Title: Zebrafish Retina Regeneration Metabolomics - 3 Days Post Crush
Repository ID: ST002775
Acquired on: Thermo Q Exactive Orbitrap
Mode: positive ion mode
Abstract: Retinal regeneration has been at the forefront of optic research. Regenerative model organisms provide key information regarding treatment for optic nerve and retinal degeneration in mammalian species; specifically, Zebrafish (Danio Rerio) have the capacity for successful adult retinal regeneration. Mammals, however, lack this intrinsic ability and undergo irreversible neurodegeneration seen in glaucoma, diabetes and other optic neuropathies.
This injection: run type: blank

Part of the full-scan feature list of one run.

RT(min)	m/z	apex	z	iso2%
0.10	157.974	2.0e6	-	-
0.10	238.027	1.6e5	-	-
0.12	114.091	1.3e7	-	-
0.19	114.091	1.3e7	-	-
0.24	217.107	4.8e6	-	-
0.24	122.096	4.4e6	-	-
0.24	158.972	3.3e6	-	-
0.38	157.974	1.8e6	-	-
0.46	155.974	3.8e6	-	-
0.46	157.974	2.0e6	-	-
0.48	217.107	4.7e6	-	-
0.53	114.091	1.2e7	-	-
0.57	114.091	1.2e7	-	-
0.60	217.107	4.8e6	-	-
0.60	157.974	1.9e6	-	-
0.64	371.100	1.1e5	-	-
0.64	223.063	8.9e4	-	-
0.67	114.091	1.2e7	-	-
0.71	158.972	3.3e6	-	-
0.71	163.133	2.6e6	1	-
0.71	157.974	2.0e6	-	-
0.71	185.115	4.0e5	-	-
0.71	172.977	1.8e5	-	-
0.71	180.159	1.7e5	-	-
0.76	122.096	5.9e6	-	-
0.81	114.091	1.2e7	-	-
0.85	217.107	4.7e6	-	-
0.90	172.977	1.5e5	-	-
0.92	114.091	1.2e7	-	-
0.92	217.107	4.7e6	-	-
0.92	155.974	3.4e6	-	-
0.92	158.972	3.4e6	-	-
0.92	125.107	5.2e5	-	-
0.97	215.990	8.3e4	-	-
0.99	114.091	1.2e7	-	-
1.01	158.972	3.2e6	-	-
1.02	114.091	1.2e7	-	-
1.08	135.101	5.0e6	-	-
1.09	256.299	7.5e5	1	-
1.13	130.159	3.0e6	-	-
1.16	195.122	2.2e6	1	-
1.16	217.104	5.0e5	-	-
1.16	212.149	1.2e5	-	-
1.18	239.148	2.0e6	-	-
1.18	179.035	1.6e6	1	44
1.18	131.162	8.4e5	-	-
1.18	256.175	7.2e5	-	-
1.18	173.078	3.2e5	-	-
1.18	277.190	2.3e5	-	-
1.18	162.008	2.0e5	-	-
1.18	164.007	9.8e4	-	-
1.20	300.201	1.0e6	-	-
1.20	283.174	5.1e5	-	-
1.22	344.227	2.1e5	-	-
1.27	114.091	1.2e7	-	-
1.27	158.972	3.3e6	-	-
1.34	172.977	1.3e5	-	-
1.35	157.974	2.0e6	-	-
1.37	158.972	3.5e6	-	-
1.42	135.101	5.0e6	-	-
1.42	155.974	3.5e6	-	-
1.42	300.201	2.1e5	-	-
1.42	172.977	1.3e5	-	-
1.44	114.091	1.2e7	-	-
1.48	122.096	4.0e6	-	-
1.48	157.974	2.0e6	-	-
1.49	241.025	2.1e5	-	-
1.58	172.977	1.5e5	-	-
1.60	178.134	8.4e4	-	-
1.62	157.974	1.8e6	-	-
1.70	114.091	1.0e7	-	-
1.74	172.977	1.4e5	-	-
1.76	158.972	3.7e6	-	-
1.77	217.107	5.0e6	-	-
1.81	157.974	1.9e6	-	-
1.84	172.977	1.5e5	-	-
1.91	172.977	1.4e5	-	-
1.97	122.096	3.8e6	-	-
1.97	158.972	3.7e6	-	-
2.05	217.107	4.6e6	-	-
2.05	158.972	3.5e6	-	-
2.07	135.101	4.6e6	-	-
2.12	114.091	1.0e7	-	-
2.14	217.107	4.8e6	-	-
2.14	158.972	3.9e6	-	-
2.19	135.101	4.6e6	-	-
2.26	114.091	9.7e6	-	-
2.28	114.091	9.9e6	-	-
2.28	122.096	4.0e6	-	-
2.28	172.977	1.8e5	-	-
2.30	164.143	4.4e5	-	-
2.35	217.107	4.9e6	-	-
2.45	136.112	5.2e5	-	-
2.47	135.101	4.4e6	-	-
2.47	158.972	3.7e6	-	-
2.52	172.977	1.3e5	-	-
2.56	158.972	3.5e6	-	-
2.58	162.969	1.2e5	-	-
2.59	157.974	1.7e6	-	-
2.61	217.107	4.8e6	-	-
